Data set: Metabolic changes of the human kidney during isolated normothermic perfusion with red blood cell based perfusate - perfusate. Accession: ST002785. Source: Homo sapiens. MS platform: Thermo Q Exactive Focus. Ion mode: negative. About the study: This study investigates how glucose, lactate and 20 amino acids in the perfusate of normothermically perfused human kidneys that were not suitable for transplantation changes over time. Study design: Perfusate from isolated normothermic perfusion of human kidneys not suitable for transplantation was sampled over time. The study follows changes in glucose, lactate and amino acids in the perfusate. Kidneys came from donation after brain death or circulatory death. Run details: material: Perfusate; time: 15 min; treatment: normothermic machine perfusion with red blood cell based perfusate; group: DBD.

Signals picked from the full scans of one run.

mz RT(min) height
721.065 11.21 1.0e5
504.993 11.21 5.8e4
377.024 11.21 5.0e4
393.043 11.21 5.0e4
244.001 11.21 4.9e4
140.986 11.21 5.6e4
124.040 11.21 4.3e4
494.048 11.22 1.2e5
425.016 11.22 7.9e4
311.018 11.22 6.1e4
212.005 11.22 4.5e4
168.006 11.22 4.4e4
130.948 11.22 1.3e5
472.572 11.22 1.2e5
205.071 11.22 7.5e4
337.019 11.22 7.0e4
119.000 11.22 5.3e4
136.991 11.22 5.0e4
98.967 11.22 4.8e4
88.012 11.22 4.5e4
508.086 11.22 3.4e4
217.003 11.23 1.7e5
332.027 11.23 7.9e4
423.038 11.23 6.8e4
340.020 11.23 5.7e4
169.976 11.23 5.2e4
131.035 11.23 2.0e5
349.098 11.23 8.2e4
294.091 11.23 6.2e4
366.985 11.23 4.1e4
638.094 11.23 3.8e4
411.033 11.23 3.5e4
224.096 11.24 8.3e4
299.023 11.24 6.8e4
581.114 11.24 5.3e4
96.986 11.24 3.5e4
618.112 11.25 6.3e4
421.041 11.25 2.5e5
417.098 11.25 5.4e4
122.032 11.25 4.4e4
